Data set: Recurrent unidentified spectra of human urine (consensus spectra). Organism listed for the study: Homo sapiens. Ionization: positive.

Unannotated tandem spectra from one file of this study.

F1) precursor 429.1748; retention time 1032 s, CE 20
67.0877	25
219.1024	27
220.1434	24
234.1569	26
235.1332	42
235.1697	46
236.1282	40
248.9996	23
253.0979	71
253.1417	999
253.1803	70
265.1077	31
288.0706	29
324.1645	24
338.9588	26
359.0295	41
402.4391	21
429.1747	478

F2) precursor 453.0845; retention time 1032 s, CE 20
102.9964	22
151.0754	39
178.2257	97
217.8090	37
235.0421	30
239.1485	42
261.0197	33
277.0521	418
277.0947	45
277.1409	218
277.1601	33
277.1783	108
279.0316	107
317.1957	52
319.0627	999
349.0735	99
421.0314	37
435.0743	64

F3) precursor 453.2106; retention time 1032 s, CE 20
74.9801	24
89.1241	25
90.0604	14
108.0130	22
196.8660	23
224.9593	24
227.0656	24
234.1434	25
242.2806	24
277.1416	106
277.1770	55
319.0634	55
329.3557	24
453.2101	999

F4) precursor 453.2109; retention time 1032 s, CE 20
51.0515	17
53.9138	16
126.0507	25
155.8606	33
168.8966	17
226.8703	32
235.0426	35
249.0043	28
277.0521	54
277.1414	64
277.1794	59
279.0322	54
319.0635	311
407.0928	34
409.1079	64
410.1061	58
453.2105	999

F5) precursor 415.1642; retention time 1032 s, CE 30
227.0591	246
245.0696	999
246.0731	31
263.0802	223
268.0857	31
415.1642	57

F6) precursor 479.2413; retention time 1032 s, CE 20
61.9115	20
131.8521	19
152.8354	21
154.8141	19
178.2251	48
226.0757	20
295.1535	21
303.0847	36
303.1604	42
318.1372	35
323.9289	20
354.2271	109
378.7743	20
384.3072	19
420.1690	32
437.1120	20
467.9442	18
479.2421	999

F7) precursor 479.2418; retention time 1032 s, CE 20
115.9467	24
213.9080	23
218.8829	22
221.1533	27
227.9360	22
279.7139	20
295.1534	23
299.0807	20
303.0853	33
303.1616	49
312.1539	21
318.1371	32
354.2281	121
380.4019	21
420.1693	24
430.2847	25
466.4258	20
479.2423	999

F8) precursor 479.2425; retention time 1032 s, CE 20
118.9523	39
144.1025	46
148.8216	47
157.0467	44
180.1020	59
212.1582	51
218.0358	39
235.7424	41
303.0843	321
303.1219	86
303.1703	160
317.0046	41
354.2281	129
387.7627	43
422.4192	46
446.7868	44
472.9207	49
479.2418	999

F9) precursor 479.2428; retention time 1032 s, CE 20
50.9890	49
102.0392	47
150.9371	45
169.0830	27
171.8280	48
178.2292	59
178.9696	51
180.1016	75
221.1535	53
268.8261	40
285.1841	56
303.0846	129
303.1218	85
303.1607	116
307.1664	46
354.2277	81
394.2482	47
479.2426	999

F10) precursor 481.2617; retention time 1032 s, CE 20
50.0006	17
73.9259	14
85.0268	16
99.8645	17
146.9672	9
168.2048	15
177.0975	14
232.9979	15
241.1023	9
305.1016	36
305.1398	20
305.1866	33
310.9185	14
344.8315	15
392.2675	14
394.7314	14
481.2631	999

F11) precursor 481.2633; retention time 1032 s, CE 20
68.1017	25
88.8956	24
109.1403	26
109.9905	26
119.9272	31
132.9390	34
142.8459	27
156.9245	25
213.9187	25
221.0255	23
305.1003	65
325.8958	26
336.0479	25
348.8083	27
417.0639	22
466.4810	22
471.1575	34
481.2632	999

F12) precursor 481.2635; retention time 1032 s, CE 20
52.0002	18
128.8885	12
145.9197	20
295.2745	11
305.1021	28
318.3766	19
417.4173	18
463.2362	24
481.2631	999

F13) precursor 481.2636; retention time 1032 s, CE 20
73.0610	27
135.9601	13
136.8419	12
163.0741	26
167.8577	13
175.9079	22
203.0304	14
217.8481	21
232.2910	20
253.2147	22
305.1028	37
305.1373	34
308.6901	21
355.1836	19
402.0728	40
455.2578	25
474.2069	24
481.2630	999

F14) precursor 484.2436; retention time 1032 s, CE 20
114.0662	49
176.0707	999
291.1710	27
308.1149	44
308.1869	21
309.1813	91
484.2450	25

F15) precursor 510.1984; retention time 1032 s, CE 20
68.9694	12
84.0113	19
105.1000	11
167.1321	12
185.1564	20
225.9109	17
273.0977	24
346.0510	17
389.1459	92
405.1648	81
420.0584	21
432.2424	19
483.3680	20
491.0508	21
510.1984	999

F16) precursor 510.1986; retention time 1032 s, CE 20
65.0857	23
69.1025	19
108.1435	22
121.9060	24
166.8361	27
187.2204	21
239.1642	27
252.0817	17
293.0314	80
311.0421	38
334.1305	24
376.1393	30
389.1458	113
405.1642	91
407.1714	25
469.0630	34
501.5627	21
510.1986	999

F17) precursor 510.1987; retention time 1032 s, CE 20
64.8837	19
98.0009	15
117.1293	11
127.1408	12
131.8612	18
273.0976	33
293.0324	59
311.0416	27
328.1626	21
338.3402	23
356.1204	14
376.1370	21
389.1455	87
405.1646	85
469.0677	26
471.3547	19
492.1865	30
510.1986	999

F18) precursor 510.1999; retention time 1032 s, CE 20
76.9815	36
151.1779	38
192.1545	36
229.7455	36
235.2734	40
242.8380	39
257.1642	36
288.0479	38
327.8879	35
362.1935	35
374.0079	37
383.2182	37
389.1474	92
405.1652	56
405.6791	37
415.1988	41
452.0506	37
510.1996	999

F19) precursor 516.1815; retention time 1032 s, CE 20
69.0898	11
76.9278	17
127.8533	13
243.7691	17
253.0798	155
258.1820	16
261.2960	19
263.9614	16
274.1451	77
287.1790	17
304.3232	16
340.1485	229
341.8088	16
402.3499	11
436.1964	106
436.4511	20
459.9314	17
516.1813	999

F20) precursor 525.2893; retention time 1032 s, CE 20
60.9657	8
81.1055	13
89.1163	13
178.2254	23
228.2796	13
250.8223	13
270.8716	13
308.8380	15
401.7958	14
439.0734	13
463.0381	13
513.5750	15
525.2894	999

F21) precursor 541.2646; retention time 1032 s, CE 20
54.0833	53
69.9125	33
141.1667	53
257.2418	67
259.9127	58
299.7917	58
300.1128	57
302.8213	52
338.6841	55
348.0885	53
501.8256	54
515.4037	58
541.2625	999

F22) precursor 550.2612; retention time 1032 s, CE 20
62.8908	26
66.9628	15
89.0597	28
104.0808	29
142.8999	26
255.1092	26
270.8874	26
271.1971	27
298.9005	23
322.2080	27
333.3831	24
374.2336	61
454.4815	23
459.4618	28
550.2649	999

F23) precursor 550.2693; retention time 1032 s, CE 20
83.0163	17
83.0617	14
102.9960	16
109.9360	18
138.9444	22
147.8157	16
178.2256	41
216.1075	26
219.9646	23
221.9377	22
271.9281	23
281.2737	23
290.8060	25
352.6959	23
432.9362	23
436.7814	23
457.8945	24
550.2659	999

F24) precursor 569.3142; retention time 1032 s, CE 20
86.9638	17
160.9100	12
178.2289	36
231.2031	12
265.9133	19
271.7616	13
370.9088	22
405.6902	22
467.6998	25
506.1566	20
539.1106	20
569.3143	999

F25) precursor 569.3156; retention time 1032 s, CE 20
53.9581	8
90.1226	15
117.0642	17
124.1525	11
195.0808	15
224.9371	15
286.2979	16
370.0203	11
373.9284	15
420.8214	15
445.4627	19
471.1541	10
508.1779	15
569.3146	999

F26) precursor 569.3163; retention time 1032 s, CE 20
61.0480	30
167.1523	50
178.2269	69
365.7030	31
378.9910	40
488.6985	42
510.4215	46
569.3153	999

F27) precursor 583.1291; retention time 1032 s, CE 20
201.9246	20
227.0600	28
245.0707	88
264.0411	43
287.0558	30
287.0919	363
305.1016	50
402.3011	20
443.1383	999
444.1418	37
461.1114	29
462.1101	323
503.0745	40
521.0804	28
523.0956	308
541.1052	78

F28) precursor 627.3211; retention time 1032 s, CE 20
171.0804	30
204.0066	19
217.2570	17
235.8532	18
301.3038	17
304.6904	10
314.0689	20
326.0201	15
380.9342	17
382.6727	17
404.2543	18
487.0855	28
518.6516	13
538.0859	19
545.0707	10
627.3203	999

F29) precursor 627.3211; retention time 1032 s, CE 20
58.9883	9
99.1255	17
148.0502	11
161.8421	17
193.1198	18
223.0594	17
229.0899	18
267.1157	17
330.7278	17
365.3233	17
437.8492	18
440.0848	18
442.2464	18
451.1321	30
451.2014	22
556.7219	16
569.3146	15
627.3209	999

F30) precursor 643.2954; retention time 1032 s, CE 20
68.0538	15
72.9295	13
76.8839	14
96.9356	11
110.1043	16
178.2274	27
181.0131	14
256.0844	16
333.8281	14
361.1583	14
395.0679	18
420.6797	15
479.4473	14
481.9093	15
549.9767	15
559.1693	14
570.9124	15
643.2933	999

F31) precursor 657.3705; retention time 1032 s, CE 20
88.1065	60
167.7995	59
178.2141	64
199.0459	60
273.8532	64
335.4143	63
342.3842	58
345.9690	57
364.3331	60
446.0664	63
480.4859	63
495.0020	59
528.0800	58
531.1648	60
531.6112	74
554.7791	58
635.8618	71
657.3670	999

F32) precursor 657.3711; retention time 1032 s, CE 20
81.0005	34
108.9983	27
146.0300	46
181.8811	48
187.8357	41
229.1730	39
244.8518	55
272.7607	47
282.9797	29
337.2103	44
418.9615	46
458.1717	48
498.9610	40
551.1287	53
657.3677	999

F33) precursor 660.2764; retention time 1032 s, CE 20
108.9200	31
120.9262	33
162.0243	31
176.0708	999
185.2183	33
292.9903	37
309.1806	195
352.1041	77
359.1606	33
420.3538	32
484.2440	141
556.5172	28
632.8236	29

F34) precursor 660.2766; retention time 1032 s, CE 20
74.0578	28
80.9178	28
128.8619	29
176.0710	999
189.9008	24
225.8162	29
239.1684	24
257.2923	29
266.2028	28
291.1708	39
297.1631	24
309.1817	150
352.1031	33
370.9346	27
373.2179	31
484.2443	181
517.1172	26
537.7123	28

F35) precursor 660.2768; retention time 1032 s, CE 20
176.0708	999
291.1714	42
309.1813	179
352.1021	58
359.1616	35
484.2444	155

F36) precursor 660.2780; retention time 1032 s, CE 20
58.0066	30
176.0710	999
184.0970	35
291.1704	40
309.1812	195
324.3712	27
352.1029	60
359.1601	36
363.0368	27
377.4333	28
429.3158	29
435.9486	26
461.7022	29
484.2452	150
494.2787	26
613.2273	26
620.9562	27
629.4428	27

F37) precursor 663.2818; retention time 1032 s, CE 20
103.0389	53
147.1104	26
154.1115	16
178.2276	45
188.0272	27
227.0489	22
235.0822	23
241.7513	23
306.3590	20
328.2955	27
405.1778	21
405.2055	15
442.5231	22
465.3012	26
476.4802	24
545.9670	25
561.3898	23
663.2809	999

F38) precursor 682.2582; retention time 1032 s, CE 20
100.9936	20
330.1563	23
331.1629	134
468.8907	20
483.5920	24
506.2265	999
661.0883	20

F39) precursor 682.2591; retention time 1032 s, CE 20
78.8878	21
90.0364	34
100.0892	28
240.7986	30
273.3213	31
288.0398	33
319.1440	33
331.1624	89
333.6598	24
345.9529	34
347.6871	33
371.1944	29
468.3827	32
506.2267	999
565.4734	33
566.3986	22
642.1896	32
647.6261	31

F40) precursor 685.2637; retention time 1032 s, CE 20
61.0803	27
81.0721	33
93.0317	35
97.8660	35
108.0544	31
109.9422	29
151.0771	32
158.0556	29
178.2253	53
255.2247	34
290.2449	33
292.1235	30
434.2715	34
479.0252	20
480.2039	33
517.7073	33
619.8753	38
685.2629	999

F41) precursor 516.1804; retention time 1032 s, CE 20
253.0797	177
274.1439	41
279.0952	6
340.1480	306
436.1212	14
436.1967	58
516.1804	999

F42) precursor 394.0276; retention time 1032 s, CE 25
76.9831	67
201.1235	106
215.0020	84
218.0816	604
218.1178	128
236.0245	103
236.0460	85
237.1478	75
245.0487	95
257.2676	69
264.0190	149
289.0388	92
307.0480	348
325.0047	105
334.9908	185
353.0005	999
371.0115	755
389.0215	146

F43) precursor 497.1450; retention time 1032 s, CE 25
121.9231	47
159.1171	78
171.0808	112
203.0708	74
204.0739	51
263.0208	48
279.0905	126
303.0908	374
321.0651	123
321.1020	164
333.1020	80
339.0750	102
369.1339	46
377.0916	999
396.0655	53
437.1129	161
449.1898	49
472.8370	47

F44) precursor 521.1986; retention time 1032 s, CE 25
133.0864	22
159.1174	105
211.0605	30
231.1025	22
243.0908	72
249.1125	444
267.1233	999
285.1338	83
323.0807	44
341.0906	33
345.0635	109
345.1678	41
363.0737	37
369.0835	26
397.0769	55
417.0541	29
441.1594	39
461.0435	38

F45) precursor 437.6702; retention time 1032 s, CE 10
228.0938	32
271.1649	249
272.1684	30
290.1384	999
291.1411	36
296.0697	899
297.0731	98
318.0517	113
395.9945	115
396.9987	24
437.6698	125

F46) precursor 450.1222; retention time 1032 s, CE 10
296.0697	999
297.0730	114
298.0636	20
303.0922	85
410.0213	27
450.1220	225

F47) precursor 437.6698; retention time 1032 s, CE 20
97.1007	103
125.0957	71
129.0654	43
130.0495	81
147.0758	108
228.0938	514
265.1221	104
271.1650	140
283.1329	84
290.1384	581
296.0697	999
297.0731	109
309.1119	78
318.0517	200
327.1223	54
349.9892	49
350.1749	119
395.9948	57

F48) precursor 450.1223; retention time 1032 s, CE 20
97.1007	48
265.1221	108
283.1326	87
296.0697	999
297.0730	106
303.0924	67
309.1121	29
327.1227	34
367.9995	27

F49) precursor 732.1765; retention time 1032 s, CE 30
279.0910	119
296.0712	22
297.1011	39
303.0911	213
319.0862	27
321.1009	87
333.1023	57
363.1122	22
377.0915	999
389.0913	45
419.1018	32
437.1125	61

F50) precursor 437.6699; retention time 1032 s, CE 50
55.0538	388
84.0439	258
97.1007	206
116.0015	315
130.0495	436
134.0120	219
134.0596	310
142.0171	416
160.0278	295
198.0215	226
198.0797	272
203.0335	469
216.0904	195
224.0954	403
233.0845	189
242.1062	195
265.1221	999
283.1327	517

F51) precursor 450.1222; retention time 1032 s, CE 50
55.0538	403
108.0439	365
116.0015	459
134.0120	288
134.0596	740
136.0753	351
142.0171	999
160.0277	485
188.0815	329
198.0215	581
198.0797	284
203.0335	721
208.0278	288
224.0955	401
255.9948	518
265.1220	470
283.1326	320
296.0697	540

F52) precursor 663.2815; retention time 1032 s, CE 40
103.0390	131
131.1357	59
150.0802	60
161.1556	53
239.0862	63
250.1292	68
275.2737	54
389.4082	61
468.4601	60
495.3127	62
506.4930	61
554.4427	67
605.2755	999
663.2814	974

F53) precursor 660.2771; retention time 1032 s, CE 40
114.0665	21
126.0916	44
159.1172	45
171.0810	36
176.0710	999
291.1712	45

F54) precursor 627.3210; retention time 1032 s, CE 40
97.9122	31
159.1167	32
171.0807	54
178.2147	52
186.1087	29
211.7899	17
304.0938	34
383.8282	35
396.3005	30
440.9449	29
562.4962	33
569.3151	748
569.3660	46
627.3207	999

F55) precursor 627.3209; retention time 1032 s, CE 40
145.1889	31
159.1987	30
171.0813	29
178.2267	113
180.0887	37
228.2520	32
233.2813	31
329.3579	28
339.0065	31
344.8602	32
424.8726	27
451.1321	57
547.7703	39
558.7554	33
565.1749	31
569.3148	736
622.9409	27
627.3209	999

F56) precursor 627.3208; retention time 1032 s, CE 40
62.9719	50
127.0020	26
133.8958	37
134.1635	32
163.9517	42
171.0809	204
233.8856	37
247.8568	44
320.2628	40
400.3652	47
422.6913	49
430.8008	44
528.9512	44
561.7082	43
569.3149	786
627.3204	999

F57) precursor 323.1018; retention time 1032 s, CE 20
233.0698	68
277.0961	999

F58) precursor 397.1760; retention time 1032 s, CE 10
221.0804	6
351.1701	29
397.1758	999

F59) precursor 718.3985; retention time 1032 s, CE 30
114.0665	999

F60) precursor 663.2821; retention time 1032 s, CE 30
56.0724	16
103.0389	76
186.0571	30
193.1719	29
213.0165	32
217.9376	17
284.0748	28
288.1250	28
319.3493	29
382.3295	35
436.1732	19
569.0822	27
570.5555	27
605.2745	101
614.2412	30
663.2808	999

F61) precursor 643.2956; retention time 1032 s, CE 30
62.9338	27
63.9479	15
85.8780	20
166.9566	19
178.2276	36
251.9798	27
319.2956	32
322.0705	40
324.9210	30
327.7908	24
475.0201	31
533.2819	19
558.2856	31
613.5472	31
643.2932	999

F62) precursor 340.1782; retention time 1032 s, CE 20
142.0365	5
340.1782	999

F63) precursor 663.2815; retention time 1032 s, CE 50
107.0079	39
177.0248	35
195.0602	102
225.0591	39
235.0566	37
239.0867	134
246.9268	40
279.0809	66
283.1132	85
287.1469	56
297.0924	38
309.1278	64
318.0499	37
521.2540	43
605.2753	999
619.2968	41
657.6008	38
663.2803	77

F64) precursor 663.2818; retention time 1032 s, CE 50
103.0387	43
118.9714	44
119.9459	43
151.0343	76
195.0602	54
239.0864	151
243.1199	72
253.1016	42
265.1019	45
270.3293	42
279.0808	67
283.1126	119
287.1469	43
323.1068	43
370.0414	43
564.5641	48
605.2754	999
663.2789	99

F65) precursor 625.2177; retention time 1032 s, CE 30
279.0907	125
297.1015	45
303.0907	314
319.0858	22
321.1013	104
333.1013	49
377.0912	999
419.1019	20

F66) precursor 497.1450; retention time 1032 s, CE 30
159.1170	83
171.0807	83
203.0704	58
204.0745	51
279.0909	314
297.1015	108
303.0908	639
321.0650	157
321.1005	209
321.1676	109
322.0634	57
333.1013	42
337.0955	36
339.0750	74
347.0808	41
357.1020	65
377.0914	999
437.1127	73

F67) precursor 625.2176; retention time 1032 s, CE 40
235.1008	61
245.0698	39
261.0801	32
263.0593	73
275.0957	125
279.0907	172
293.1061	25
297.1013	69
303.0906	999
319.0854	22
321.1012	293
377.0911	366

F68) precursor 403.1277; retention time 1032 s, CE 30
51.0647	24
153.0259	23
207.0362	24
209.0860	23
227.0957	294
231.0186	23
232.9287	36
245.1064	999
263.1170	340
265.1711	23
284.9286	25
287.1169	84
315.1119	79
331.8962	26
341.9925	27
343.1069	38
401.0734	31
403.1221	25

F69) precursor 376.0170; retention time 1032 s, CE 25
171.0806	121
172.0840	178
215.0019	23
289.0388	108
306.9956	26
307.0494	302
325.0060	117
325.0598	64
334.9901	202
353.0008	999
371.0113	885
376.0169	20

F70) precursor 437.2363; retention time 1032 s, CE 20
261.1115	6
279.0908	7
303.0907	7
377.0915	24
437.2364	999

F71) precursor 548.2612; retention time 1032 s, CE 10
372.1447	6
548.2607	999

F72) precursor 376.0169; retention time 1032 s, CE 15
171.0805	66
172.0840	87
334.9901	211
353.0007	999
371.0113	862
376.0175	25

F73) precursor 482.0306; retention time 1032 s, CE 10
402.0733	30
482.0301	999

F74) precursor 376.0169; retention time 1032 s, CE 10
171.0807	48
172.0841	57
334.9903	196
353.0008	892
371.0113	999
376.0176	29
